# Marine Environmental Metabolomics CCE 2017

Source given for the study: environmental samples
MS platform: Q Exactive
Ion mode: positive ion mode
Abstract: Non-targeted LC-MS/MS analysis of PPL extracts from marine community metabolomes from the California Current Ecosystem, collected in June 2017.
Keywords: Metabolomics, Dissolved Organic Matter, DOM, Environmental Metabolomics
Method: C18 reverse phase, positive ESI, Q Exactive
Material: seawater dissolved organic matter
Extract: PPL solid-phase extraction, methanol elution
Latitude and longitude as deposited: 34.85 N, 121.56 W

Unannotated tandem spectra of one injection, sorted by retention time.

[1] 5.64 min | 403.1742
strong (>30%): 267.138 295.132 313.143 323.165 341.140 341.175 359.148 369.172 387.139 387.188

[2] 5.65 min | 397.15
strong (>30%): 138.055 229.122 273.113 315.159 333.134 333.168 361.167 379.136 379.179 397.146

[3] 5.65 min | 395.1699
strong (>30%): 271.133 285.148 299.128 313.143 317.138 331.154 349.166 359.149 377.160 395.172

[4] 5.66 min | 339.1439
strong (>30%): 159.117 187.112 233.117 261.111 275.128 293.138 303.122 303.158 321.133 339.143

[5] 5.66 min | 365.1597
strong (>30%): 213.127 241.122 255.138 259.133 283.133 301.143 319.154 329.138 347.150 365.160

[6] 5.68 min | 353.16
strong (>30%): 161.096 229.123 243.138 271.133 275.128 289.143 307.154 317.138 335.149 353.160

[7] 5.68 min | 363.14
strong (>30%): 345.134 345.171 363.143
medium (5-30%): 171.117 271.133 299.128 299.164 317.138 317.175 327.160

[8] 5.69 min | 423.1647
strong (>30%): 313.143 341.173 359.149 405.149 423.164
medium (5-30%): 299.128 341.138 377.159 387.139 387.186

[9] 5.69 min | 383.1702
strong (>30%): 217.122 245.117 259.133 273.148 287.128 301.143 305.138 319.154 347.150 365.161

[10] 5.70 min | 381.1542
strong (>30%): 173.096 229.122 257.117 271.133 299.127 317.138 335.149 345.134 363.144 381.154

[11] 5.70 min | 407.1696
strong (>30%): 325.144 343.154 361.165 389.158 407.170
medium (5-30%): 269.153 297.148 301.143 329.138 371.149

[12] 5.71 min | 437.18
strong (>30%): 253.123 299.127 313.143 327.158 331.154 355.154 359.149 373.166 401.157 419.173

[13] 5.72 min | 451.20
strong (>30%): 109.065 327.122 327.159 355.155 369.169 387.143 387.187 415.183 433.147 433.191

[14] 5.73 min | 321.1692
strong (>30%): 321.170
medium (5-30%): 119.086 121.065 157.101 173.096 257.154 275.128 275.164 303.122 303.159

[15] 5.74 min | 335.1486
strong (>30%): 229.122 243.138 271.133 289.144 317.139 335.149
medium (5-30%): 215.106 245.153 299.128 317.175

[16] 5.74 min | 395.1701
strong (>30%): 243.138 271.133 285.149 313.143 317.138 331.154 349.166 359.149 377.160 395.171

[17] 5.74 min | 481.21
strong (>30%): 107.086 109.065 121.065 157.101 167.071 339.159 417.155 445.187 447.346 463.159

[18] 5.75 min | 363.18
strong (>30%): 271.133 285.148 299.128 299.164 317.139 317.175 327.160 345.133 345.171 363.183

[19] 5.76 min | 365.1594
strong (>30%): 241.123 255.138 259.132 273.149 283.133 301.143 319.154 329.139 347.149 365.160

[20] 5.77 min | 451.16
strong (>30%): 157.101 173.096 323.164 327.159 355.154 369.170 387.182 415.177 433.146 433.189

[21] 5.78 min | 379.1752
strong (>30%): 255.138 269.154 297.148 301.143 315.159 333.132 333.170 343.155 361.166 379.177

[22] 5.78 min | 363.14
strong (>30%): 317.139 345.133 345.171 363.143
medium (5-30%): 257.117 271.133 299.128 299.164 317.175 327.159

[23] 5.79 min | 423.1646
strong (>30%): 405.148 423.164
medium (5-30%): 285.112 341.176 359.149 359.187 377.161 387.138 387.189 405.193

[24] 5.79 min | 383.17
strong (>30%): 203.106 231.137 245.116 259.132 273.148 301.143 305.138 319.154 347.149 365.160

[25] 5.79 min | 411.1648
strong (>30%): 157.102 287.128 329.138 329.174 333.134 347.150 375.140 375.186 393.150 411.167

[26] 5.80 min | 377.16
strong (>30%): 313.143 359.149 377.159
medium (5-30%): 171.117 267.138 271.133 285.149 299.128 331.154 341.139

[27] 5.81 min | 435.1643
strong (>30%): 435.161
medium (5-30%): 107.086 311.164 357.135 371.150 371.187 399.144 399.182 417.146 417.196

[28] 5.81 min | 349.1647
strong (>30%): 243.137 285.148 303.159 313.143 331.154 349.166
medium (5-30%): 157.101 239.144 257.154 271.134

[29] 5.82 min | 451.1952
strong (>30%): 109.065 157.101 295.132 309.149 327.159 355.155 369.171 387.184 433.148 433.199

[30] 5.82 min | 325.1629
strong (>30%): 325.162
medium (5-30%): 159.117 219.102 247.133 261.112 261.148 279.122 289.142 307.116 307.153
